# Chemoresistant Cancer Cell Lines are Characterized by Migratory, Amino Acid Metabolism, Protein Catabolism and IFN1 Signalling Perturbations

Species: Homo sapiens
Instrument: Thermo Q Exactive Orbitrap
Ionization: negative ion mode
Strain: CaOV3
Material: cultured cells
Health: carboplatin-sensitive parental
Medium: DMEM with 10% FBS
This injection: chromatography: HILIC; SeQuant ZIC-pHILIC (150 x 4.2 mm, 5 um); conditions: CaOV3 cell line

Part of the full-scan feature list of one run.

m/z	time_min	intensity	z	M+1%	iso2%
183.139	3.56	1.3e9	1	12	1
558.390	3.56	9.2e6	1	43	-
183.152	3.59	7.9e6	-	-	-
171.139	3.60	4.6e7	1	11	-
695.393	3.60	6.2e6	1	47	-
365.117	3.63	2.0e8	1	20	4
723.424	3.63	8.6e6	1	48	18
287.139	3.63	7.9e6	-	-	-
181.123	3.66	8.4e6	-	-	-
314.728	3.68	2.3e7	-	-	-
157.123	3.71	6.6e7	1	11	-
486.343	3.72	9.8e6	-	-	-
333.091	3.86	3.2e8	1	19	4
192.048	3.86	9.0e7	1	11	5
289.101	3.86	1.9e7	1	20	5
691.398	3.86	5.8e6	1	41	15
143.107	3.89	1.6e7	-	-	-
460.327	3.90	5.6e6	-	-	-
134.865	3.93	1.8e7	-	-	-
136.863	3.93	6.5e6	-	-	-
201.185	4.01	3.1e7	-	-	-
307.111	4.04	1.1e7	-	-	-
316.726	4.04	1.0e7	-	-	-
476.912	4.04	7.6e6	-	-	-
207.830	4.04	6.7e6	-	-	-
559.457	4.05	1.8e7	-	-	-
478.910	4.05	1.2e7	-	-	-
391.975	4.05	7.3e6	-	-	-
389.978	4.09	1.6e7	-	-	-
201.185	4.12	4.2e7	-	-	-
201.108	4.12	1.9e7	-	-	-
531.425	4.12	1.6e7	1	38	-
379.014	4.12	6.2e6	-	-	-
387.980	4.13	1.4e7	-	-	-
292.080	4.13	8.2e6	-	-	-
480.908	4.15	7.0e6	-	-	-
201.219	4.15	5.5e6	-	-	-
227.793	4.18	6.6e6	-	-	-
201.102	4.18	6.6e6	-	-	-
205.832	4.22	1.6e7	-	-	-
403.661	4.22	7.3e6	-	-	-
292.767	4.24	7.1e6	-	-	-
202.597	4.25	1.1e7	-	-	-
199.717	4.25	1.1e7	-	-	-
294.764	4.25	8.0e6	-	-	-
263.070	4.25	5.3e6	-	-	-
201.175	4.27	4.5e7	-	-	-
201.190	4.27	2.5e7	-	-	-
290.082	4.27	1.6e7	-	-	-
201.078	4.27	9.5e6	-	-	-
202.121	4.27	5.9e6	-	-	-
202.603	4.28	8.7e6	-	-	-
560.461	4.28	5.3e6	-	-	-
201.134	4.30	7.4e7	1	12	-
201.225	4.30	9.7e6	-	-	-
403.305	4.31	3.5e8	1	24	4
514.323	4.31	6.0e6	-	-	-
201.149	4.33	1.1e10	1	12	1
203.833	4.33	1.6e7	-	-	-
201.180	4.36	4.7e7	-	-	-
201.114	4.36	4.1e7	-	-	-
237.126	4.36	7.7e6	-	-	-
331.212	4.37	5.1e7	1	21	-
182.045	4.37	5.8e6	-	-	-
129.055	4.39	1.1e9	1	6	1
202.108	4.39	7.7e7	-	-	-
217.144	4.39	6.6e7	-	-	-
159.066	4.39	5.4e7	-	-	-
115.076	4.39	4.6e7	1	10	-
236.092	4.39	4.3e7	-	-	-
350.117	4.39	1.3e7	-	-	-
262.578	4.39	8.6e6	-	-	-
199.134	4.39	7.6e6	-	-	-
613.448	4.39	7.4e6	-	-	-
192.066	4.40	4.4e7	1	12	-
526.163	4.40	2.5e7	-	-	-
513.154	4.40	1.9e7	1	37	-
241.119	4.40	1.9e7	-	-	-
127.040	4.40	1.5e7	-	-	-
254.697	4.40	7.1e6	-	-	-
376.133	4.42	2.2e7	-	-	-
423.122	4.42	1.4e7	1	22	-
211.058	4.42	8.9e6	-	-	-
225.160	4.43	2.2e7	1	15	-
515.024	4.46	6.3e6	-	-	-
226.552	4.48	1.4e8	2	23	-
227.549	4.48	1.2e7	-	-	-
516.028	4.48	9.8e6	-	-	-
454.110	4.49	1.3e8	1	22	10
518.025	4.49	5.6e6	1	37	43
187.007	4.52	5.7e6	1	7	-
188.092	4.57	8.6e6	1	8	-
125.899	4.60	9.3e6	-	-	-
194.868	4.60	5.5e6	1	3	99
190.054	4.61	2.8e7	1	8	-
123.902	4.61	1.4e7	-	-	-
214.832	4.61	1.0e7	1	3	40
212.834	4.61	9.3e6	-	-	-
479.196	4.61	5.7e6	1	26	7
371.218	4.66	1.5e7	1	21	4
178.051	4.69	1.6e7	-	-	-
134.865	4.70	2.5e7	-	-	-
132.868	4.70	2.3e7	-	-	-
136.863	4.70	8.6e6	-	-	-
221.800	4.83	1.8e7	-	-	-
225.795	4.83	1.5e7	1	2	-
223.798	4.84	2.7e7	-	-	-
205.832	5.10	5.1e7	1	1	40
203.834	5.10	4.2e7	1	2	-
292.767	5.10	2.3e7	1	3	-
298.760	5.10	6.6e6	-	-	-
187.866	5.10	5.3e6	-	-	-
185.868	5.11	5.5e6	-	-	-
307.112	5.29	4.0e7	1	18	4
296.762	5.29	2.3e7	1	3	-
333.091	5.29	2.1e7	1	20	-
351.101	5.29	1.3e7	-	-	-
228.126	5.31	2.0e7	-	-	-
192.048	5.31	6.0e6	-	-	-
118.904	5.34	1.5e7	1	1	-
294.764	5.38	3.7e7	-	-	-
116.907	5.43	1.5e7	-	-	-
383.697	5.45	1.4e7	-	-	-
385.695	5.45	1.2e7	-	-	-
381.699	5.45	6.9e6	-	-	-
112.985	5.46	7.2e7	1	2	-
172.991	5.52	1.2e7	1	8	-
385.295	5.54	8.0e6	-	-	-
474.627	5.72	5.7e6	-	-	-
116.899	6.17	8.1e6	-	-	-
230.766	6.26	1.1e7	-	-	-
114.901	6.35	1.2e7	-	-	-
192.144	6.55	9.2e6	-	-	-
201.180	6.64	5.6e6	-	-	-
217.850	6.65	7.5e6	-	-	-
232.763	6.67	2.0e7	-	-	-
234.761	6.67	1.5e7	-	-	-
219.847	6.68	8.2e6	-	-	-
308.780	6.71	6.3e6	-	-	-
201.118	6.76	6.8e6	-	-	-
401.663	6.85	1.3e7	-	-	-
405.658	6.85	7.0e6	-	-	-
399.665	6.85	5.8e6	-	-	-
201.124	6.88	7.4e6	-	-	-
201.169	6.96	1.5e7	1	13	-
201.149	6.99	2.3e9	1	12	1
403.306	6.99	1.3e7	1	27	-
290.082	7.00	8.1e6	-	-	-
201.134	7.02	1.4e7	1	9	-
201.180	7.02	1.3e7	1	11	-
514.326	7.06	1.5e7	1	25	-
310.733	7.06	1.0e7	-	-	-
513.328	7.08	2.5e7	-	-	-
312.730	7.08	2.3e7	-	-	-
451.328	7.08	2.2e7	1	32	7
314.728	7.08	1.8e7	-	-	-
403.661	7.08	1.3e7	-	-	-
677.495	7.08	1.0e7	1	42	13
316.726	7.08	7.1e6	-	-	-
739.496	7.09	1.6e7	1	43	-
129.055	7.11	3.5e8	1	6	1
225.160	7.12	5.6e7	1	14	-
115.076	7.14	2.0e7	1	7	-
127.040	7.14	1.2e7	-	-	-
805.384	7.14	6.8e6	1	53	25
159.066	7.15	4.3e7	1	6	-
202.108	7.15	2.9e7	1	10	-
236.092	7.15	1.8e7	1	13	-
350.117	7.15	1.5e7	1	20	-
353.048	7.17	2.0e9	1	21	3
115.040	7.17	2.7e8	1	6	-
371.059	7.17	1.9e8	1	22	4
192.066	7.17	1.4e8	1	11	-
176.021	7.17	4.7e7	2	23	-
217.144	7.17	3.7e7	1	13	-
724.130	7.17	1.7e7	1	40	-
262.579	7.17	1.6e7	2	30	-
241.119	7.17	1.6e7	-	-	-
707.104	7.17	1.3e7	1	29	18
158.082	7.17	1.1e7	-	-	-
131.071	7.17	8.7e6	-	-	-
742.141	7.17	8.6e6	1	30	-
220.064	7.17	6.9e6	-	-	-
88.263	7.17	5.4e6	-	-	-
178.051	7.18	2.0e8	1	9	-
121.040	7.18	1.3e8	1	6	-
176.038	7.18	1.2e8	1	6	7
121.029	7.18	1.2e8	1	7	-
190.054	7.18	7.0e7	-	-	-
101.061	7.18	5.7e7	-	-	-
513.154	7.18	3.3e7	1	24	-
117.055	7.18	3.1e7	-	-	-
211.058	7.18	2.4e7	2	19	-
188.092	7.18	1.7e7	-	-	-
423.122	7.18	1.5e7	1	22	-
169.991	7.18	1.1e7	-	-	-
128.017	7.18	1.1e7	-	-	-
275.104	7.18	1.1e7	-	-	-
526.163	7.18	9.8e6	1	27	-
126.002	7.18	9.0e6	-	-	-
